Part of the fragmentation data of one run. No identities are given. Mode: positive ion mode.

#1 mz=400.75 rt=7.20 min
strong (>30%): 373.1606 375.1755 377.1794 387.1576 389.1683 389.1877 391.1842 393.1886 393.2081 395.1786

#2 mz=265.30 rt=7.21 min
strong (>30%): 105.0688 119.0853 129.0691 131.0848 141.0691 143.0837 145.0974 157.0982 159.0786 261.1022

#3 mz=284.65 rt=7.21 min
strong (>30%): 105.0688 119.0853 134.0946 143.0803 145.0991 147.0774 157.0999 174.1248 228.1703 228.1767

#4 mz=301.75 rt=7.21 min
strong (>30%): 105.0673 135.0783 143.0820 157.0982 169.0990 212.1162 212.1203 213.1254 292.1429 292.1477

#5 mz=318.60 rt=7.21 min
strong (>30%): 119.0838 131.0832 154.1212 212.1162 212.1203 213.1233 310.1560 311.1507 311.1606 311.1656

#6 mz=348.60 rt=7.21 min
strong (>30%): 107.0842 119.0823 126.0898 135.0783 331.1431 337.1684 338.1847 338.1899 339.1819 339.1871

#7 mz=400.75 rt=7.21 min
strong (>30%): 375.1728 377.1494 377.1631 379.1805 381.1841 387.1797 389.1766 391.1675 391.1814 393.1552

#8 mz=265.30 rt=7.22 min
strong (>30%): 105.0688 105.0716 119.0807 129.0675 131.0816 141.0674 143.0837 145.0991 157.0982 169.1026

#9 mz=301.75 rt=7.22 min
strong (>30%): 105.0688 109.0617 119.0838 121.0620 143.0854 157.0982 159.0786 161.0945 169.1026 223.1095

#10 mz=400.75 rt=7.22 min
strong (>30%): 373.1498 375.1783 377.1576 379.1832 387.1686 389.1600 389.1711 391.1565 393.1859 397.1849

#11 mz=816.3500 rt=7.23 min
strong (>30%): 649.2742 655.2436 661.2800 661.2945 661.3017 669.2385 675.2659 675.2733 677.2701 683.3042

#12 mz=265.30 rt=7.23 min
strong (>30%): 105.0702 119.0838 129.0675 131.0832 143.0820 145.0991 145.1024 155.0830 157.0982 173.0946

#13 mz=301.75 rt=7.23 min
strong (>30%): 119.0853 121.0635 123.0783 131.0832 135.0799 143.0837 145.0974 145.1008 157.0999 199.1102

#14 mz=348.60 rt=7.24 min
strong (>30%): 105.0673 119.0838 126.0914 333.1617 333.1694 335.1454 338.1822 338.1899 340.1910 343.1491

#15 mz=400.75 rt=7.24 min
strong (>30%): 375.1728 377.1767 379.1778 381.1896 385.1604 389.1600 389.1960 391.1592 391.1898 393.1886

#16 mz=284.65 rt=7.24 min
strong (>30%): 58.0632 105.0673 107.0842 119.0823 131.0832 134.0930 143.0837 159.0768 162.1260 228.1703

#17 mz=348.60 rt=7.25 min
strong (>30%): 105.0673 119.0853 135.0783 298.1092 331.1507 331.1711 338.1821 338.1898 338.1976 339.1923

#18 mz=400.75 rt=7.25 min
strong (>30%): 375.1510 375.1782 377.1576 377.1903 379.1805 389.1489 389.1848 389.2015 391.1703 393.1802

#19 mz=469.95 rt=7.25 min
strong (>30%): 173.0927 209.1173 438.1644 448.2212 448.2301 448.2390 459.1979 461.1885 461.2036 463.2106

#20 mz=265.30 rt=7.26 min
strong (>30%): 105.0687 121.0635 128.0583 129.0691 143.0820 143.0853 145.1007 147.0774 157.0999 173.0927

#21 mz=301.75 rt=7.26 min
strong (>30%): 105.0659 105.0687 119.0838 131.0832 157.0964 157.0999 202.1204 239.1412 298.1140 298.1213

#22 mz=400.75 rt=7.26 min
strong (>30%): 375.1537 375.1782 377.1685 379.1695 387.1796 389.1516 389.1710 391.1675 391.1786 393.1969

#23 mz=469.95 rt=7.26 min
strong (>30%): 135.0799 173.0945 209.1153 438.1644 439.1788 447.1845 447.1994 448.2301 449.1995 459.1649

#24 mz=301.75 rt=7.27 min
strong (>30%): 105.0687 119.0838 129.0675 131.0816 135.0782 143.0836 157.0999 161.0945 298.1092 298.1164

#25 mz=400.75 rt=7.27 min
strong (>30%): 176.0808 373.1551 377.1575 385.1658 387.1851 389.1627 389.1903 391.1619 391.1786 393.1607

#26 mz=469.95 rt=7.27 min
strong (>30%): 135.0799 173.0945 209.1152 463.2075
medium (5-30%): 435.1956 447.1934 447.1993 449.2144 459.1828 461.1884

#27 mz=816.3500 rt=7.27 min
strong (>30%): 643.2892 645.2490 649.2668 649.2919 651.2715 669.2819 701.2508 703.3974 703.4048 703.4123

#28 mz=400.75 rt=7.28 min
strong (>30%): 176.0808 372.1524 373.1606 375.1618 375.1808 377.1711 387.1630 389.1627 389.1737 391.1730

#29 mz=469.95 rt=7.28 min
strong (>30%): 135.0782 173.0945 209.1152 445.1829 447.1964 449.1876 461.1945 461.2126 463.1924 465.1977

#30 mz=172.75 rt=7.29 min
strong (>30%): 55.0525 67.0532 77.0371 86.0583 91.0527 105.0687 115.0528 128.0599 129.0675 133.0999

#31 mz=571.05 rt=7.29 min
strong (>30%): 302.1975 516.2807 517.2317 517.2732 519.2002 519.2162 521.2173 533.2500 547.2443 561.2369

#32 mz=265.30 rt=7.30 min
strong (>30%): 58.0642 91.0527 105.0687 119.0822 121.0620 131.0848 135.0799 143.0836 145.0990 157.1017

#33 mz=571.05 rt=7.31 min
strong (>30%): 302.1975 516.2807
medium (5-30%): 515.2159 517.2509 517.2732 519.2162 533.2338 543.2092 545.2429 561.2369

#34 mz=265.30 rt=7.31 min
strong (>30%): 105.0673 119.0838 129.0675 143.0837 145.0991 157.1000 159.0786 169.0990 173.0927 187.1123

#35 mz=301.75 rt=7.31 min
strong (>30%): 105.0688 107.0828 119.0823 121.0635 131.0849 157.1000 161.0963 195.1152 233.0907 299.1524

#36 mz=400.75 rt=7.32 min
strong (>30%): 375.1919 385.1880 387.1742 389.1600 389.1933 391.1732 393.1831 398.3412

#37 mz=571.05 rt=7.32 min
strong (>30%): 302.1976 516.2809 517.2861
medium (5-30%): 515.2192 517.2542 519.2164 531.2131 533.2177 537.2123 547.2280

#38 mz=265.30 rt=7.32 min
strong (>30%): 105.0673 119.0823 119.0853 129.0691 131.0849 135.0783 143.0820 157.1000 169.0990 173.0946

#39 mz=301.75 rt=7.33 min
strong (>30%): 119.0823 119.0853 133.1000 143.0837 145.1024 157.0982 159.1140 169.1008 195.1132 299.1597

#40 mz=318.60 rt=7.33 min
strong (>30%): 105.0688 119.0838 135.0799 154.1213 171.1479 187.1104 199.1122 211.1095 315.1727 316.2203

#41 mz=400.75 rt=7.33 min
strong (>30%): 373.1607 375.1946 379.1723 387.1714 389.1656 389.1877 391.1787 393.2026 399.1598

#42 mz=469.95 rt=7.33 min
strong (>30%): 190.0947 445.1772 447.1876 447.2084 449.2115 459.1649 459.2010 461.1856 461.2067 463.1926

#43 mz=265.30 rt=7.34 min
strong (>30%): 105.0659 105.0687 119.0838 143.0836 155.0882 157.0999 193.0987 215.1158 229.1191 229.1234

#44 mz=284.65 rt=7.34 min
strong (>30%): 105.0673 105.0702 119.0822 151.0709 151.0761 173.0945 175.0838 193.0987 260.1638 277.1917

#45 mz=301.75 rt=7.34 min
strong (>30%): 105.0687 119.0853 131.0816 135.0799 143.0836 145.0990 157.0981 169.0989 173.0945 299.1693

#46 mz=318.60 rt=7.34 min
strong (>30%): 105.0687 119.0853 143.0820 154.1212 161.0945 171.1460 171.1497 181.1010 223.1074 225.1249

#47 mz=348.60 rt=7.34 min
strong (>30%): 109.0616 119.0822 121.0635 135.0815 173.0908 173.0964 329.1713 331.1430 345.1621 345.1700

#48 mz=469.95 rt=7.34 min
strong (>30%): 190.0966
medium (5-30%): 447.1993 449.2233 451.2041 453.2012 460.2845 460.2905 463.1894 463.2105 463.2256

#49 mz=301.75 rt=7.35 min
strong (>30%): 105.0673 107.0813 109.0631 119.0838 121.0620 123.0798 131.0832 143.0820 145.0990 197.1322

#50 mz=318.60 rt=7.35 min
strong (>30%): 119.0853 131.0832 145.0990 154.1212 171.1441 171.1478 173.0927 187.1103 315.1451 315.1576

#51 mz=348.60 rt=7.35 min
strong (>30%): 105.0687 119.0838 121.0635 131.0848 135.0782 157.0981 161.0945 197.0967 329.1789 345.1700

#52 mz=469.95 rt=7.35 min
strong (>30%): 190.0966
medium (5-30%): 120.0801 131.1153 271.2014 447.1964 449.2173 459.2009 460.2845 460.2935 463.2438

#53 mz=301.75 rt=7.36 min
strong (>30%): 105.0673 119.0838 121.0620 131.0848 135.0783 145.0991 159.0803 171.1148 181.0991 187.1123

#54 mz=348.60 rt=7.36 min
strong (>30%): 105.0673 119.0823 131.0816 135.0799 145.0991 145.1024 173.0946 173.0983 195.1152 331.1584

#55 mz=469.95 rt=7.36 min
strong (>30%): 190.0966
medium (5-30%): 120.0816 131.1154 191.0986 271.2015 447.1995 460.2846 460.2936 461.2157 463.2439

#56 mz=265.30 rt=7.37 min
strong (>30%): 105.0688 143.0837 175.0820 175.0857 193.0929 193.0968 198.1802 198.1842 216.0867 229.1192

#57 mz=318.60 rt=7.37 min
strong (>30%): 119.0823 145.0991 149.0932 154.1212 157.0982 171.1442 171.1479 315.1552 315.1602 315.1652

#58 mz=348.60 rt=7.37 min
strong (>30%): 105.0673 109.0631 131.0816 145.0974 151.0744 159.0803 173.0946 333.1591 343.1543 345.1648

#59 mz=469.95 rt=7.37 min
strong (>30%): 190.0966
medium (5-30%): 120.0786 131.1170 191.0966 271.1992 447.1846 460.2605 460.2726 460.2876 460.2997

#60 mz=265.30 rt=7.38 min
strong (>30%): 105.0673 119.0823 131.0816 143.0837 145.0991 157.1000 193.0968 216.0847 216.0909 229.1192

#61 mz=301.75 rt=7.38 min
strong (>30%): 105.0673 119.0823 119.0853 121.0605 121.0635 131.0816 135.0799 157.0964 157.1017 159.1175

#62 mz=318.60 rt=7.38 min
strong (>30%): 105.0688 145.1024 154.1178 154.1213 157.0982 171.1424 171.1479 213.1254 315.1527 315.1627

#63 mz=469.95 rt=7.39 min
strong (>30%): 190.0966
medium (5-30%): 443.1683 445.1949 447.1935 447.2054 449.2026 460.2726 460.2877 460.2937 463.2318

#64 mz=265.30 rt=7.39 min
strong (>30%): 105.0673 119.0838 119.0869 129.0691 131.0832 143.0803 143.0837 155.0830 157.0982 165.0689

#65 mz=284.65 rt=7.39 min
strong (>30%): 105.0673 105.0702 119.0838 121.0620 135.0783 143.0820 145.0991 157.1000 173.0946 193.0988

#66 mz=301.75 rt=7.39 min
strong (>30%): 105.0688 119.0838 121.0620 121.0666 131.0832 133.1000 143.0871 145.1008 157.0982 159.0786

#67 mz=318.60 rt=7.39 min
strong (>30%): 121.0620 121.0651 135.0783 143.0820 154.1178 154.1213 154.1247 157.1000 171.1442 171.1479

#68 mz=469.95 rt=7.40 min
strong (>30%): 190.0966
medium (5-30%): 435.1724 445.1772 447.1965 449.1937 459.1830 460.2846 461.2127 463.2409 463.2772

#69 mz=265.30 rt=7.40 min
strong (>30%): 105.0687 119.0822 129.0707 131.0816 143.0836 145.1007 157.0964 157.0999 165.0670 165.0706

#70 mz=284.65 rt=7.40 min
strong (>30%): 81.0708 105.0659 105.0687 119.0838 121.0635 131.0848 143.0836 145.0973 157.0964 157.0999

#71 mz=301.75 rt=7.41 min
strong (>30%): 105.0687 107.0828 119.0822 121.0620 131.0816 157.0964 157.1017 159.1157 161.0945 187.1084

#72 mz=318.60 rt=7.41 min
strong (>30%): 119.0838 131.0832 154.1195 154.1230 171.1478 171.1515 181.0991 189.0895 315.1526 315.1601

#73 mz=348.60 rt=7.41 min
strong (>30%): 58.0631 116.1047 119.0853 121.0620 335.1658 343.1516 343.1569 343.1620 343.1673 345.1648

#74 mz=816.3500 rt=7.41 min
strong (>30%): 643.2714 645.2882 647.2832 647.2975 649.2347 665.2749 667.2678 683.3224 687.3060 697.2899

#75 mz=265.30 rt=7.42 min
strong (>30%): 105.0673 105.0702 117.0687 119.0838 128.0583 131.0832 143.0820 157.0981 157.1017 171.1148

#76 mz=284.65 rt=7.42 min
strong (>30%): 105.0687 119.0822 119.0853 121.0635 131.0832 143.0803 143.0836 157.0999 159.0785 173.0927

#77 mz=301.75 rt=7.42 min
strong (>30%): 105.0659 119.0807 119.0838 121.0604 121.0635 131.0832 143.0820 157.0999 169.1008 199.1081

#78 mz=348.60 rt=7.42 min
strong (>30%): 72.0789 105.0673 116.1032 135.0799 157.0999 331.1558 343.1516 343.1569 343.1646 345.1752

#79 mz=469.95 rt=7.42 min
strong (>30%): 190.0946 439.1964 445.1859 447.1964 449.2084 459.1829 461.2036 463.2347 463.2831 465.2068

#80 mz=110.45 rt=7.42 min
strong (>30%): 77.0371 79.0523
medium (5-30%): 51.0221 55.0535 58.0642 59.0708 62.9275 65.0373 91.0527 106.0639

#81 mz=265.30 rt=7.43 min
strong (>30%): 105.0687 119.0822 119.0853 131.0832 143.0853 145.1007 155.0829 157.0981 157.1016 159.1157

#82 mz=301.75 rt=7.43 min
strong (>30%): 105.0658 105.0687 119.0822 135.0782 145.0990 169.1007 171.0798 185.0975 299.1571 299.1620

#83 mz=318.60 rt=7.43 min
strong (>30%): 105.0673 108.0772 119.0853 143.0853 150.0907 154.1194 157.0999 168.1000 175.1116 209.1294

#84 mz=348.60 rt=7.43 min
strong (>30%): 116.1047 119.0822 123.0751 161.0962 253.0780 333.1693 335.1606 343.1568 343.1672 345.1699

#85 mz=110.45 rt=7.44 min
strong (>30%): 77.0371 79.0536
medium (5-30%): 51.0221 58.0631 62.9275 65.0373 91.0527 106.0654
weak (<5%): 59.0708 78.0421

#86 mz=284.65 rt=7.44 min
strong (>30%): 105.0673 119.0837 131.0832 143.0853 145.0990 145.1024 147.0757 157.0999 159.1139 169.0989

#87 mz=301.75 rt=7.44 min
strong (>30%): 105.0673 119.0822 121.0604 131.0816 135.0782 147.0825 157.0999 159.1157 193.1006 299.1620

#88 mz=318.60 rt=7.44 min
strong (>30%): 105.0673 107.0842 119.0822 135.0766 145.1007 173.0927 211.1094 237.1286 315.1526 315.1600

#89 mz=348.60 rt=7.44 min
strong (>30%): 107.0842 131.0848 145.0973 157.0964 207.0881 207.0921 337.1656 343.1464 345.1647 345.1803

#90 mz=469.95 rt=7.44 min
strong (>30%): 463.2860
medium (5-30%): 443.1740 447.2052 449.2113 457.1845 459.2038 461.2155 463.2014 464.2927 465.2067

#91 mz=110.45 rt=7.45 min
strong (>30%): 77.0383 79.0523
medium (5-30%): 51.0221 58.0642 62.9275 91.0527 106.0640
weak (<5%): 65.0362 65.0385 78.0396

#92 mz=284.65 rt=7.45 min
strong (>30%): 67.0543 105.0687 107.0842 119.0838 119.0868 131.0832 143.0803 143.0836 145.0973 157.0999

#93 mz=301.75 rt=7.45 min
strong (>30%): 105.0687 119.0838 135.0782 143.0853 157.0999 161.0945 173.0945 183.1147 199.1081 241.1230

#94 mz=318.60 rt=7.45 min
strong (>30%): 105.0673 119.0822 119.0853 135.0766 135.0799 145.0990 169.0990 176.0697 197.1322 315.1576

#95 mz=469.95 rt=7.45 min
strong (>30%): 463.2861
medium (5-30%): 445.1919 447.1875 449.2203 457.2116 459.2009 463.1894 463.2227 464.2928 465.2462

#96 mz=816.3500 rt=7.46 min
strong (>30%): 643.2643 645.2704 647.2404 647.2797 649.2812 657.2933 659.2635 701.2955 790.3801 790.3999

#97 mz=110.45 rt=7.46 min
strong (>30%): 77.0371 79.0523
medium (5-30%): 51.0221 58.0642 62.9275 65.0374 91.0514 106.0625
weak (<5%): 59.0719 78.0408

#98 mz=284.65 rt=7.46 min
strong (>30%): 105.0659 105.0687 119.0838 121.0620 133.1000 143.0836 145.0990 157.0999 173.0927 199.1101

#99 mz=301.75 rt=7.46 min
strong (>30%): 105.0659 105.0687 119.0838 131.0848 135.0782 141.0674 147.0774 157.0999 183.1147 197.0672

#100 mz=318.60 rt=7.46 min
strong (>30%): 119.0853 131.0816 135.0782 143.0836 157.0999 161.0945 173.0927 176.0678 187.1084 313.1397

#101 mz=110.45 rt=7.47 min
strong (>30%): 77.0371 79.0523
medium (5-30%): 51.0211 58.0642 59.0709 62.9275 65.0374 78.0408 91.0514 106.0640

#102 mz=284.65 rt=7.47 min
strong (>30%): 105.0673 107.0842 117.0672 119.0823 143.0803 143.0837 145.0974 155.0830 157.1000 173.0927

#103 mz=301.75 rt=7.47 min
strong (>30%): 105.0688 107.0828 119.0823 121.0635 129.0691 131.0816 133.0968 141.0674 157.0982 199.1082

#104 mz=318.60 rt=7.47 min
strong (>30%): 105.0673 119.0823 123.0798 157.0964 157.1000 169.0990 181.0991 313.1473 315.1527 315.1627

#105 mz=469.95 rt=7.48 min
strong (>30%): 463.2832
medium (5-30%): 443.1742 445.1860 461.1946 463.2137 463.2379 463.2500 464.2748 464.2899 464.3020

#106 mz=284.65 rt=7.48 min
strong (>30%): 105.0673 105.0702 119.0838 131.0832 143.0837 145.0991 147.0792 157.0982 159.1158 183.1147

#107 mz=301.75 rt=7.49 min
strong (>30%): 105.0688 119.0807 119.0853 131.0832 141.0691 143.0854 145.1024 157.1000 225.1250 297.1429

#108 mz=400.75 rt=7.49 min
strong (>30%): 373.1634 375.1728 375.1891 377.1522 387.1742 389.1794 389.1988 391.1731 391.1870 391.2065

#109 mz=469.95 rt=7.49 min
strong (>30%): 463.2862
medium (5-30%): 443.1772 445.1890 445.2009 447.1817 449.2175 451.2191 459.2010 461.1886 464.2839

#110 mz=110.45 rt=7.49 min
strong (>30%): 58.0642 77.0371 79.0536 91.0527
medium (5-30%): 51.0211 55.0525 59.0719 62.9275 65.0362 105.0673

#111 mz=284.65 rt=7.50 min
strong (>30%): 105.0688 119.0823 119.0853 131.0848 143.0820 145.0990 155.0812 157.1017 171.1148 183.1166

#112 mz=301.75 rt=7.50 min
strong (>30%): 105.0688 107.0828 119.0823 123.0783 143.0820 143.0854 145.0990 157.0982 183.1147 187.1103

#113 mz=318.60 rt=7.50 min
strong (>30%): 105.0673 107.0828 119.0838 133.1000 143.0820 157.0982 171.1148 173.0946 237.0920 313.1820

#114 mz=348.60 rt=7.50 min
strong (>30%): 105.0673 119.0838 135.0783 157.0999 172.1318 183.1128 331.2044 331.2095 345.1622 345.1674

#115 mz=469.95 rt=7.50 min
strong (>30%): 463.2862
medium (5-30%): 435.1869 437.1894 445.1623 447.2024 449.2144 455.1938 459.1980 463.2439 464.2868

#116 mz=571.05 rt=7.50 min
strong (>30%): 513.2169 515.2032 515.2224 519.2355 529.2121 541.2022 543.2191 559.1603 559.2101 560.1633

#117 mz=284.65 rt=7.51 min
strong (>30%): 105.0673 105.0702 119.0807 119.0838 121.0620 135.0799 143.0820 145.0990 155.0865 157.0982

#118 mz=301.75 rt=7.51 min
strong (>30%): 105.0688 119.0838 123.0767 131.0832 145.0990 155.0847 157.0982 159.0786 159.1140 199.1082

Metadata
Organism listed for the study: Water
Study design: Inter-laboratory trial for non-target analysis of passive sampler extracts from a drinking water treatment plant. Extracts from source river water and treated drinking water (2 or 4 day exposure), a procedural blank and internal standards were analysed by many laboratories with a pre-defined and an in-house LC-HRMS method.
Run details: method: pre-defined method, reversed-phase LC-HRMS; material: river water passive sampler extract
Repository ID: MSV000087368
